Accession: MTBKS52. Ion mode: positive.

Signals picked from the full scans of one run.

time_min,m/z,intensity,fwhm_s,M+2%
18.08,408.780,2.9e1,7,-
18.09,416.750,1.5e1,3,-
18.09,241.396,9.7e0,4,-
18.10,414.743,4.6e1,8,-
18.10,156.970,2.6e1,7,-
18.10,186.421,1.2e1,5,-
18.10,288.894,9.1e0,5,-
18.11,165.448,4.7e1,18,-
18.11,410.772,3.1e1,15,-
18.11,230.882,2.1e1,4,-
18.11,144.935,1.5e1,10,-
18.11,451.784,1.1e1,4,-
18.12,412.761,1.7e1,6,-
18.12,126.960,1.4e1,3,-
18.12,183.990,9.8e0,6,-
18.12,165.947,9.7e0,3,-
18.13,415.747,2.0e1,7,-
18.13,453.788,1.5e1,4,-
18.14,338.847,4.1e1,4,-
18.14,309.848,1.4e1,5,-
18.14,242.887,1.2e1,5,-
18.14,335.873,1.1e1,8,-
18.15,259.887,3.3e1,7,-
18.15,203.395,9.1e0,4,-
18.16,408.786,3.8e1,10,-
18.16,144.980,1.8e1,5,-
18.16,117.960,1.2e1,3,-
18.16,361.789,9.8e0,5,-
18.16,210.926,2.5e1,5,-
18.16,369.746,1.6e1,6,-
18.16,562.646,1.0e1,6,-
18.17,125.469,1.3e1,6,-
18.18,293.845,4.5e1,12,-
18.18,455.768,1.2e1,9,-
18.19,112.959,3.0e1,17,-
18.19,236.943,1.8e1,3,-
18.19,591.647,9.1e0,6,-
18.20,223.909,1.3e1,2,-
18.21,112.018,1.7e1,7,-
18.21,125.969,1.0e1,4,-
18.21,115.966,4.1e1,19,-
18.23,263.867,3.4e1,23,-
18.23,100.933,1.2e1,6,-
18.26,140.957,1.9e1,9,-
18.27,265.866,1.4e1,3,-
18.27,131.931,1.1e1,3,-
18.27,275.888,1.9e1,10,-
18.27,140.995,1.5e1,7,-
18.27,304.887,1.4e1,3,-
18.27,163.941,9.1e0,4,-
18.28,244.868,1.6e1,7,-
18.29,318.795,2.2e1,9,-
18.29,153.945,1.2e1,3,-
18.29,509.717,9.1e0,7,-
18.30,143.962,4.7e1,16,-
18.31,165.451,1.4e1,5,-
18.32,310.845,3.4e1,4,-
18.32,256.898,1.9e1,4,-
18.32,195.918,1.3e1,4,-
18.32,408.786,3.4e1,8,-
18.32,100.510,1.4e1,7,-
18.32,112.017,1.2e1,4,-
18.32,218.873,1.0e1,4,-
18.33,241.887,2.7e1,4,-
18.34,363.783,1.4e1,6,-
18.34,125.965,9.1e0,3,-
18.35,453.785,1.4e1,4,-
18.35,137.962,1.1e1,3,-
18.37,100.931,1.6e1,6,-
18.37,146.936,1.2e1,10,-
18.38,236.949,1.1e1,4,-
18.39,143.962,5.0e1,10,-
18.40,111.023,2.1e1,7,-
18.40,110.021,9.1e0,4,-
18.41,276.897,1.4e1,4,-
18.41,195.920,1.2e1,7,-
18.42,234.948,2.4e1,7,-
18.42,131.974,9.1e0,8,-
18.43,165.450,9.1e0,4,-
18.44,100.935,1.8e1,7,-
18.44,293.852,1.5e1,5,-
18.44,140.995,1.3e1,4,-
18.45,414.737,2.4e1,3,-
18.45,135.949,1.8e1,8,-
18.45,260.887,9.7e0,4,-
18.45,153.942,9.1e0,7,-
18.46,334.875,1.4e1,6,-
18.46,140.959,1.3e1,6,-
18.48,163.941,1.2e1,8,-
18.49,139.965,4.0e1,17,-
18.49,144.938,1.0e1,4,-
18.49,275.891,1.7e1,4,-
18.50,414.748,1.9e1,2,-
18.52,112.956,1.8e1,4,-
18.53,241.886,2.6e1,8,-
18.54,139.026,1.1e1,11,-
18.54,193.921,3.4e1,3,-
18.56,303.883,1.4e1,5,-
18.58,163.939,1.8e1,9,-
18.58,111.027,1.4e1,5,-
18.58,156.969,1.0e1,6,-
18.60,146.941,2.6e1,8,-
18.60,114.968,2.2e1,6,-
18.60,414.750,1.8e1,4,-
18.60,140.999,1.0e1,7,-
18.62,111.970,2.2e1,5,-
18.63,263.869,2.1e1,6,-
18.63,310.855,1.5e1,4,-
18.64,262.862,1.4e1,4,-
18.64,137.970,1.3e1,8,-
18.64,234.942,1.0e1,3,-
18.65,363.784,9.1e0,7,-
18.68,100.932,2.3e1,7,-
18.68,126.960,9.1e0,7,-
18.69,142.963,3.3e1,27,-
18.69,114.971,2.1e1,4,-
18.70,186.959,3.7e1,11,-
18.70,414.743,2.3e1,6,-
18.70,111.974,1.3e1,4,-
18.71,193.923,3.3e1,7,-
18.71,408.780,1.4e1,7,-
18.71,159.967,1.8e1,5,-
18.72,143.960,4.3e1,14,-
18.72,182.986,1.4e1,8,-
18.73,100.934,2.7e1,26,-
18.73,263.868,2.3e1,6,-
18.75,145.934,4.4e1,8,-
18.75,338.841,1.8e1,4,-
18.76,114.966,1.4e1,4,-
18.76,163.943,1.4e1,8,-
18.77,111.969,1.1e1,12,-
18.79,258.888,3.0e1,14,-
18.80,139.963,3.6e1,6,-
18.82,143.964,4.0e1,3,-
18.82,107.952,2.5e1,14,-
18.82,195.917,1.0e1,11,-
18.83,114.971,1.3e1,4,-
18.83,145.958,1.1e1,7,-
18.85,241.890,1.5e1,9,-
18.87,146.942,3.5e1,11,-
18.89,338.843,1.1e1,6,-
18.92,193.927,1.7e1,4,-
18.92,235.868,1.3e1,6,-
18.93,263.866,1.8e1,6,-
18.95,145.934,4.8e1,4,-
18.95,186.960,2.7e1,10,-
18.99,193.922,1.9e1,8,-
19.00,143.962,3.8e1,10,-
19.00,146.939,3.0e1,12,-
19.00,195.910,1.2e1,3,-
19.04,241.888,1.3e1,3,-
19.04,195.912,1.2e1,9,-
19.07,414.754,1.0e1,9,-
19.09,117.936,4.7e1,62,-
19.09,139.969,2.4e1,7,-
19.10,186.958,2.4e1,10,-
19.11,262.863,1.0e1,4,-
19.13,114.968,1.5e1,12,-
19.16,241.883,1.3e1,6,-
19.17,107.954,2.6e1,6,-
19.18,281.051,9.1e0,6,-
19.18,154.998,9.1e0,5,-
19.19,182.971,1.3e1,7,-
19.20,146.942,2.7e1,9,-
19.20,163.942,2.1e1,19,-
19.20,100.934,1.8e1,5,-
19.21,414.745,1.2e1,4,-
19.23,258.889,1.6e1,4,-
19.25,143.964,3.0e1,6,-
19.25,195.915,1.1e1,7,-
19.25,241.889,1.0e1,7,-
19.27,193.927,1.0e1,4,-
19.27,111.029,9.8e0,3,-
19.31,139.963,1.7e1,5,-
19.31,159.969,1.3e1,15,-
19.33,142.964,1.7e1,3,-
19.36,130.965,2.8e1,5,-
19.38,163.944,1.8e1,4,-
19.44,159.969,1.3e1,5,-
